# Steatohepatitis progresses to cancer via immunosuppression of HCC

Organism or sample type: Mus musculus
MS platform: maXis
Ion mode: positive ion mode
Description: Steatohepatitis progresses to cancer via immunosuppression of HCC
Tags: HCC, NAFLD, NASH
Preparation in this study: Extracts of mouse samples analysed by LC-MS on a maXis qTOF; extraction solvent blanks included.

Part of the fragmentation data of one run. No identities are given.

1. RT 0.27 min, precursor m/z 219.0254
```
    219.028 = 1.00
    90.976 = 0.19
    179.044 = 0.17
    158.999 = 0.15
    143.018 = 0.11
    215.004 = 0.09
    147.014 = 0.09
    126.058 = 0.08
    150.001 = 0.08
    129.001 = 0.07
    161.027 = 0.07
    146.995 = 0.07
    168.101 = 0.07
    181.044 = 0.07
    195.017 = 0.07
    148.012 = 0.06
    147.033 = 0.06
    112.899 = 0.06
    178.990 = 0.06
    151.989 = 0.06
    176.996 = 0.05
    200.088 = 0.05
    196.009 = 0.05
    203.038 = 0.05
    208.013 = 0.04
    130.003 = 0.04
    191.037 = 0.04
    200.975 = 0.04
```

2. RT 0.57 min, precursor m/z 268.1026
```
    136.062 = 1.00
    137.045 = 0.83
    268.101 = 0.66
    138.048 = 0.12
    244.988 = 0.10
    197.059 = 0.08
    248.988 = 0.07
    253.005 = 0.07
    114.063 = 0.06
    147.115 = 0.06
    130.090 = 0.06
    209.054 = 0.06
    229.014 = 0.06
    243.154 = 0.06
    183.101 = 0.06
    251.141 = 0.05
    180.079 = 0.05
    204.943 = 0.05
    224.978 = 0.05
    186.030 = 0.05
    249.127 = 0.05
    203.026 = 0.05
    227.153 = 0.05
    249.056 = 0.05
    99.047 = 0.04
    244.026 = 0.04
    145.051 = 0.04
    222.074 = 0.04
```

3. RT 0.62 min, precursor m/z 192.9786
```
    192.977 = 1.00
    148.986 = 0.38
    171.988 = 0.35
    150.968 = 0.29
    174.981 = 0.27
    147.045 = 0.16
    164.991 = 0.16
    146.975 = 0.16
    169.112 = 0.15
    122.058 = 0.14
    134.068 = 0.14
    182.979 = 0.13
    191.118 = 0.13
    116.960 = 0.13
    177.088 = 0.12
    132.956 = 0.12
    173.953 = 0.12
    182.029 = 0.12
    147.986 = 0.11
    131.007 = 0.09
    129.103 = 0.08
    172.976 = 0.08
    160.072 = 0.08
    163.068 = 0.07
    170.980 = 0.07
    116.984 = 0.06
    121.062 = 0.05
```

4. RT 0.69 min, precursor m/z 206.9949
```
    206.994 = 1.00
    164.986 = 0.29
    132.955 = 0.23
    111.044 = 0.17
    191.076 = 0.16
    79.050 = 0.15
    179.018 = 0.14
    162.005 = 0.14
    189.006 = 0.13
    80.052 = 0.12
    150.976 = 0.12
    149.083 = 0.11
    176.983 = 0.11
    98.976 = 0.11
    121.029 = 0.11
    170.066 = 0.11
    132.994 = 0.10
    142.948 = 0.10
    188.089 = 0.10
    141.012 = 0.09
    146.978 = 0.09
    194.973 = 0.09
    149.047 = 0.09
    158.977 = 0.09
    162.055 = 0.08
    172.064 = 0.08
    83.025 = 0.08
    96.044 = 0.08
```

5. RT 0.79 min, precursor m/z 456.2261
```
    456.228 = 1.00
    422.215 = 0.45
    299.124 = 0.29
    240.125 = 0.20
    106.085 = 0.20
    258.131 = 0.19
    178.086 = 0.19
    446.258 = 0.17
    136.078 = 0.17
    360.172 = 0.17
    239.100 = 0.16
    395.246 = 0.13
    137.059 = 0.12
    113.059 = 0.11
    221.093 = 0.10
    397.212 = 0.10
    391.203 = 0.09
    223.081 = 0.09
    447.250 = 0.09
    336.173 = 0.09
    251.033 = 0.08
    328.188 = 0.08
    108.081 = 0.08
    439.215 = 0.08
    179.089 = 0.07
    354.193 = 0.07
    386.184 = 0.07
    277.053 = 0.07
```

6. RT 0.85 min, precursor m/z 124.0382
```
    124.039 = 1.00
    80.047 = 0.15
    79.053 = 0.08
    114.002 = 0.07
```

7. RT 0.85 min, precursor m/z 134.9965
```
    123.003 = 1.00
    113.018 = 0.52
    75.046 = 0.49
    118.050 = 0.43
```

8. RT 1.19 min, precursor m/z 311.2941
```
    311.296 = 1.00
    265.246 = 0.50
    309.280 = 0.38
    247.237 = 0.30
    135.118 = 0.30
    83.088 = 0.28
    151.145 = 0.23
    109.102 = 0.22
    97.062 = 0.21
    223.239 = 0.21
    293.114 = 0.21
    264.248 = 0.19
    219.206 = 0.18
    121.098 = 0.17
    91.058 = 0.15
    269.041 = 0.15
    285.286 = 0.15
    234.057 = 0.14
    256.071 = 0.13
    266.252 = 0.13
    183.137 = 0.12
    202.075 = 0.12
    309.129 = 0.12
    193.006 = 0.12
    293.233 = 0.12
    149.134 = 0.12
    177.168 = 0.12
    179.036 = 0.12
```

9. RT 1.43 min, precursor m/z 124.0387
```
    124.038 = 1.00
    93.022 = 0.09
```

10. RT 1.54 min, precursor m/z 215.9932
```
    132.958 = 1.00
    191.968 = 0.92
    116.068 = 0.61
    173.985 = 0.60
    142.954 = 0.58
    155.974 = 0.51
    150.968 = 0.44
    173.961 = 0.35
    209.981 = 0.33
    192.129 = 0.28
    210.986 = 0.26
    117.076 = 0.24
    192.993 = 0.23
    199.074 = 0.22
    127.091 = 0.22
    174.971 = 0.21
    198.077 = 0.19
    134.012 = 0.18
    169.055 = 0.18
    106.133 = 0.17
    129.972 = 0.17
    129.999 = 0.17
    100.073 = 0.16
    204.129 = 0.15
    147.091 = 0.14
    196.041 = 0.14
    167.970 = 0.12
    149.960 = 0.12
```

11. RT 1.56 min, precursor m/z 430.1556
```
    430.155 = 1.00
    137.046 = 0.87
    136.061 = 0.30
    343.209 = 0.18
    323.152 = 0.18
    204.091 = 0.16
    235.053 = 0.16
    268.115 = 0.15
    321.207 = 0.15
    145.046 = 0.15
    428.200 = 0.14
    413.698 = 0.13
    427.705 = 0.13
    186.010 = 0.13
    316.183 = 0.13
    137.027 = 0.12
    301.092 = 0.12
    327.128 = 0.12
    423.665 = 0.12
    147.122 = 0.12
    158.082 = 0.12
    337.415 = 0.12
    168.110 = 0.11
    250.050 = 0.11
    371.111 = 0.11
    428.167 = 0.11
    156.071 = 0.11
    165.978 = 0.11
```

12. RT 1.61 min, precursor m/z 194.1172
```
    194.119 = 1.00
    135.046 = 0.25
    164.986 = 0.16
    132.947 = 0.09
    103.048 = 0.07
    171.120 = 0.07
    171.988 = 0.07
    129.098 = 0.06
    84.046 = 0.06
    157.109 = 0.06
    171.032 = 0.06
    120.084 = 0.06
    190.987 = 0.06
    149.048 = 0.06
    183.112 = 0.06
    179.040 = 0.05
    109.989 = 0.05
    153.982 = 0.05
    170.972 = 0.05
    103.023 = 0.05
    146.962 = 0.05
    148.036 = 0.05
    136.041 = 0.05
    147.090 = 0.05
    166.046 = 0.05
    148.973 = 0.04
    140.962 = 0.04
    136.088 = 0.04
```

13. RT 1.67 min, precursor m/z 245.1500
```
    245.149 = 1.00
    201.087 = 0.23
    144.097 = 0.23
    87.041 = 0.20
    118.084 = 0.18
    226.042 = 0.17
    145.097 = 0.17
    205.827 = 0.17
    128.052 = 0.17
    183.028 = 0.16
    207.018 = 0.16
    187.027 = 0.15
    194.078 = 0.15
    116.070 = 0.14
    177.011 = 0.14
    97.032 = 0.13
    221.099 = 0.13
    165.002 = 0.13
    228.036 = 0.12
    100.074 = 0.12
    195.092 = 0.11
    86.095 = 0.11
    127.054 = 0.11
    178.087 = 0.11
    194.104 = 0.11
    209.033 = 0.11
    221.030 = 0.11
    93.070 = 0.11
```

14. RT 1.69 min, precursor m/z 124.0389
```
    124.041 = 1.00
    84.963 = 0.10
    96.033 = 0.07
```

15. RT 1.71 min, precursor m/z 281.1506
```
    281.147 = 1.00
    84.082 = 0.46
    279.099 = 0.19
    165.051 = 0.18
    235.142 = 0.18
    150.052 = 0.18
    136.072 = 0.16
    147.110 = 0.16
    84.046 = 0.15
    141.103 = 0.15
    130.086 = 0.15
    241.257 = 0.15
    132.108 = 0.14
    250.988 = 0.14
    85.078 = 0.14
    117.083 = 0.14
    226.106 = 0.14
    276.075 = 0.14
    103.072 = 0.13
    116.074 = 0.13
    150.076 = 0.13
    241.055 = 0.13
    98.055 = 0.13
    152.036 = 0.12
    237.135 = 0.12
    273.139 = 0.12
    212.095 = 0.12
    240.028 = 0.12
```

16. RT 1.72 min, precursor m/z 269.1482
```
    269.149 = 1.00
    169.095 = 0.11
    222.117 = 0.09
    178.073 = 0.07
    250.105 = 0.07
    251.109 = 0.06
    267.171 = 0.06
    209.038 = 0.05
    136.061 = 0.05
    116.078 = 0.05
    84.048 = 0.05
    169.073 = 0.05
    191.064 = 0.05
    260.093 = 0.05
    164.063 = 0.05
    164.087 = 0.05
    101.047 = 0.05
    179.073 = 0.05
    249.127 = 0.05
    250.943 = 0.05
    170.061 = 0.04
    175.119 = 0.04
    253.117 = 0.04
    136.074 = 0.04
    223.109 = 0.04
    254.165 = 0.04
    87.099 = 0.04
    123.088 = 0.04
```

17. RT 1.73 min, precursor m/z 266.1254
```
    150.077 = 1.00
    151.071 = 0.15
    120.082 = 0.14
    107.059 = 0.13
    221.125 = 0.13
    256.136 = 0.13
    172.076 = 0.12
    208.093 = 0.12
    142.104 = 0.12
    237.146 = 0.11
    136.077 = 0.11
    152.055 = 0.11
    166.077 = 0.11
    167.053 = 0.11
    178.068 = 0.11
    138.031 = 0.10
    171.065 = 0.10
    177.054 = 0.10
    189.102 = 0.10
    207.115 = 0.10
    237.113 = 0.10
    261.085 = 0.10
    120.987 = 0.10
    202.918 = 0.10
    248.059 = 0.10
    194.038 = 0.10
    245.113 = 0.10
    129.064 = 0.09
```

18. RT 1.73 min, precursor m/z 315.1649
```
    315.165 = 1.00
    114.064 = 0.63
    313.136 = 0.46
    116.071 = 0.40
    215.137 = 0.34
    234.090 = 0.33
    305.158 = 0.30
    264.110 = 0.25
    201.114 = 0.23
    187.095 = 0.22
    149.058 = 0.21
    85.041 = 0.20
    220.109 = 0.20
    298.123 = 0.20
    234.041 = 0.20
    111.077 = 0.19
    122.056 = 0.19
    274.069 = 0.19
    138.089 = 0.18
    194.135 = 0.18
    226.157 = 0.18
    282.069 = 0.18
    284.140 = 0.18
    293.088 = 0.18
    267.040 = 0.17
    308.169 = 0.17
    313.190 = 0.17
    180.050 = 0.17
```

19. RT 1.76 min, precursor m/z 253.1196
```
    253.119 = 1.00
    166.085 = 0.75
    235.114 = 0.33
    120.078 = 0.32
    236.091 = 0.25
    175.128 = 0.19
    167.073 = 0.17
    191.967 = 0.16
    137.064 = 0.16
    80.945 = 0.15
    243.110 = 0.15
    234.106 = 0.15
    97.064 = 0.14
    154.049 = 0.14
    173.032 = 0.14
    207.108 = 0.14
    213.081 = 0.14
    199.181 = 0.14
    222.045 = 0.14
    208.116 = 0.13
    239.127 = 0.13
    187.044 = 0.13
    80.051 = 0.12
    203.024 = 0.12
    136.052 = 0.12
    116.071 = 0.12
    130.069 = 0.12
    237.085 = 0.11
```

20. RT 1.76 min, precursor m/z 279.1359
```
    279.133 = 1.00
    132.065 = 0.39
    120.082 = 0.29
    215.089 = 0.28
    110.073 = 0.25
    200.074 = 0.23
    260.148 = 0.23
    262.084 = 0.19
    136.076 = 0.19
    149.108 = 0.19
    166.087 = 0.19
    264.134 = 0.19
    195.081 = 0.19
    115.091 = 0.18
    174.114 = 0.18
    236.183 = 0.18
    89.045 = 0.18
    140.117 = 0.17
    160.081 = 0.16
    222.084 = 0.16
    272.017 = 0.16
    232.080 = 0.16
    191.094 = 0.15
    262.151 = 0.15
    277.156 = 0.15
    91.057 = 0.15
    157.099 = 0.15
    266.115 = 0.14
```

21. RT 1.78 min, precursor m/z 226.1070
```
    226.105 = 1.00
    176.022 = 0.15
    120.080 = 0.15
    130.065 = 0.12
    158.021 = 0.11
    204.118 = 0.10
    191.073 = 0.09
    195.140 = 0.09
    182.978 = 0.08
    204.140 = 0.08
    209.105 = 0.08
    136.072 = 0.07
    142.066 = 0.07
    189.107 = 0.07
    203.114 = 0.07
    210.124 = 0.07
    224.087 = 0.07
    137.044 = 0.07
    89.063 = 0.06
    131.050 = 0.06
    156.116 = 0.06
    161.968 = 0.06
    167.074 = 0.06
    208.098 = 0.06
    217.090 = 0.06
    164.986 = 0.06
```

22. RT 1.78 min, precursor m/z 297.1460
```
    297.145 = 1.00
    192.101 = 0.30
    192.026 = 0.19
    116.069 = 0.18
    295.167 = 0.15
    210.113 = 0.13
    126.057 = 0.12
    262.069 = 0.11
    163.038 = 0.10
    265.136 = 0.10
    244.062 = 0.09
    167.087 = 0.09
    194.118 = 0.09
    253.149 = 0.09
    295.091 = 0.09
    158.976 = 0.08
    187.072 = 0.08
    242.121 = 0.08
    255.141 = 0.08
    122.067 = 0.08
    120.078 = 0.07
    181.092 = 0.07
    216.106 = 0.07
    242.053 = 0.07
    152.060 = 0.07
    257.243 = 0.07
    267.089 = 0.07
    124.050 = 0.07
```

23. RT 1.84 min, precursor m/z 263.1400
```
    263.138 = 1.00
    84.083 = 0.19
    118.064 = 0.16
    164.108 = 0.15
    254.138 = 0.14
    246.153 = 0.14
    245.133 = 0.13
    173.124 = 0.12
    193.097 = 0.12
    214.077 = 0.12
    253.138 = 0.12
    258.035 = 0.11
    258.129 = 0.11
    143.062 = 0.10
    244.030 = 0.10
    149.123 = 0.10
    135.050 = 0.10
    237.760 = 0.10
    81.033 = 0.09
    130.047 = 0.09
    250.151 = 0.09
    244.111 = 0.09
    83.050 = 0.09
    206.149 = 0.09
    211.083 = 0.09
    226.124 = 0.09
    91.045 = 0.09
    132.959 = 0.08
```

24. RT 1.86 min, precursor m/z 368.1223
```
    252.074 = 1.00
    368.125 = 0.36
    366.147 = 0.15
    162.081 = 0.13
    191.116 = 0.11
    253.074 = 0.10
    192.057 = 0.09
    188.071 = 0.08
    130.057 = 0.08
    211.114 = 0.08
    300.106 = 0.07
    136.077 = 0.07
    188.056 = 0.07
    86.095 = 0.07
    156.080 = 0.07
    366.190 = 0.07
    160.085 = 0.07
    234.067 = 0.07
    351.155 = 0.07
    343.074 = 0.06
    219.108 = 0.06
    339.224 = 0.06
    188.898 = 0.05
    202.084 = 0.05
    358.103 = 0.05
    262.040 = 0.05
    341.733 = 0.05
    350.148 = 0.05
```

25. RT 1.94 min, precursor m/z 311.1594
```
    311.157 = 1.00
    219.114 = 0.15
    309.139 = 0.13
    309.187 = 0.10
    152.074 = 0.10
    178.087 = 0.10
    140.067 = 0.09
    87.098 = 0.08
    249.121 = 0.08
    182.124 = 0.08
    187.134 = 0.08
    269.146 = 0.08
    265.169 = 0.08
    235.124 = 0.07
    84.080 = 0.07
    110.071 = 0.07
    194.075 = 0.07
    211.918 = 0.06
    254.718 = 0.06
    264.044 = 0.06
    274.100 = 0.06
    209.136 = 0.06
    236.094 = 0.06
    286.049 = 0.06
    130.090 = 0.06
    240.105 = 0.06
    247.241 = 0.06
    125.067 = 0.05
```

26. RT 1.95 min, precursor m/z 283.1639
```
    283.163 = 1.00
    138.057 = 0.22
    166.053 = 0.17
    253.123 = 0.15
    152.072 = 0.14
    153.064 = 0.13
    87.059 = 0.13
    277.074 = 0.12
    180.096 = 0.12
    167.170 = 0.12
    218.132 = 0.12
    152.040 = 0.12
    156.075 = 0.12
    265.248 = 0.12
    169.057 = 0.11
    137.064 = 0.11
    154.104 = 0.11
    193.160 = 0.11
    250.051 = 0.10
    143.107 = 0.10
    85.066 = 0.09
    131.003 = 0.09
    164.046 = 0.09
    247.247 = 0.09
    111.116 = 0.09
    149.022 = 0.08
    188.038 = 0.08
    220.053 = 0.08
```

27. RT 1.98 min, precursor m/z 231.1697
```
    231.167 = 1.00
    132.100 = 0.19
    207.141 = 0.18
    214.143 = 0.18
    116.072 = 0.18
    84.086 = 0.12
    157.084 = 0.11
    87.100 = 0.10
    209.131 = 0.10
    197.115 = 0.09
    118.094 = 0.09
    133.109 = 0.09
    144.079 = 0.08
    181.055 = 0.08
    168.074 = 0.08
    185.061 = 0.08
    186.051 = 0.08
    174.101 = 0.07
    146.990 = 0.07
    173.126 = 0.07
    212.155 = 0.07
    148.015 = 0.06
    186.006 = 0.06
    214.014 = 0.06
    125.061 = 0.06
    185.113 = 0.06
    165.077 = 0.06
    227.006 = 0.06
```

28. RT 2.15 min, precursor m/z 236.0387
```
    162.055 = 1.00
    236.038 = 0.39
    212.019 = 0.31
    221.021 = 0.30
    135.069 = 0.17
    198.020 = 0.17
    213.028 = 0.15
    144.046 = 0.15
    190.048 = 0.15
    193.990 = 0.14
    192.062 = 0.14
    227.037 = 0.14
    134.053 = 0.13
    208.011 = 0.12
    205.994 = 0.12
    148.040 = 0.10
    220.026 = 0.10
    210.033 = 0.09
    191.018 = 0.08
    214.011 = 0.08
    146.057 = 0.08
    158.074 = 0.08
    173.059 = 0.08
    212.126 = 0.08
    221.162 = 0.08
    204.994 = 0.07
    206.989 = 0.07
    117.066 = 0.07
```

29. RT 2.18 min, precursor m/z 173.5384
```
    161.012 = 1.00
    170.018 = 0.34
    155.978 = 0.21
    132.098 = 0.19
    162.057 = 0.18
    171.036 = 0.17
    148.037 = 0.16
    161.048 = 0.13
    129.053 = 0.12
    138.010 = 0.12
    90.946 = 0.12
    150.013 = 0.11
    139.030 = 0.11
    149.007 = 0.11
    168.011 = 0.11
    171.023 = 0.11
    116.048 = 0.10
    113.930 = 0.09
    168.985 = 0.09
    84.963 = 0.09
    109.971 = 0.09
    144.094 = 0.08
    167.038 = 0.08
    149.938 = 0.08
    150.974 = 0.08
    84.081 = 0.07
    122.052 = 0.07
    85.944 = 0.07
```

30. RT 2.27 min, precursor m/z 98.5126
```
    87.006 = 1.00
    96.011 = 0.65
    86.008 = 0.16
```
